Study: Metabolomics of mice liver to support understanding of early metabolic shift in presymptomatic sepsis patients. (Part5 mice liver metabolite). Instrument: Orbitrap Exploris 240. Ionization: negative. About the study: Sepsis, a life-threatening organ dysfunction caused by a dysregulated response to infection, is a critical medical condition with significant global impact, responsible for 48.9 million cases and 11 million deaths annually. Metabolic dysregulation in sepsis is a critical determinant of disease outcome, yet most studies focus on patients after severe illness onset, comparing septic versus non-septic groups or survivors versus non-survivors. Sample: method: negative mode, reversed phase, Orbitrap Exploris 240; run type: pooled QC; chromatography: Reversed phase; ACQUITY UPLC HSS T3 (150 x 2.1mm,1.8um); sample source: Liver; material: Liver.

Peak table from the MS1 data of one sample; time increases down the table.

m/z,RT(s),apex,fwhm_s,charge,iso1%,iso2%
102.934,750,6.7e4,9,-,-,-
231.871,750,4.0e4,32,-,-,-
223.901,750,1.1e5,30,-,-,-
219.951,750,8.7e4,18,-,-,-
390.872,750,6.1e4,51,-,-,-
204.018,750,5.2e4,91,-,-,-
171.879,750,4.6e4,103,-,-,-
121.923,752,3.6e4,24,-,-,-
195.855,752,3.5e4,7,-,-,-
308.864,752,4.3e4,61,-,-,-
507.876,752,3.9e4,34,-,-,-
333.864,752,3.6e4,45,-,-,-
318.798,754,5.1e4,68,-,-,-
384.874,754,4.6e4,15,-,-,-
518.831,754,4.8e4,159,-,-,-
149.004,754,4.6e4,218,-,-,-
722.793,754,3.6e4,10,-,-,-
285.853,756,3.6e4,13,-,-,-
357.922,756,3.6e4,61,-,-,-
102.934,757,6.6e4,7,-,-,-
294.880,757,4.6e4,167,-,-,-
238.858,757,4.3e4,56,-,-,-
325.907,758,4.0e4,58,-,-,-
603.795,758,3.5e4,5,-,-,-
175.962,760,5.0e4,47,-,-,-
189.889,760,3.9e4,80,-,-,-
209.919,760,3.8e4,10,-,-,-
264.889,760,4.0e4,214,-,-,-
214.880,761,3.6e4,53,-,-,-
342.854,762,3.9e4,34,-,-,-
223.901,762,1.0e5,17,-,-,-
173.876,762,3.5e4,38,-,-,-
344.864,762,3.5e4,31,-,-,-
186.934,763,4.6e4,18,-,-,-
426.829,763,3.8e4,32,-,-,-
104.929,764,4.2e4,11,-,-,-
304.915,766,5.0e4,5,-,-,-
171.947,766,3.9e4,18,-,-,-
271.874,766,3.5e4,45,-,-,-
174.926,766,4.7e4,63,-,-,-
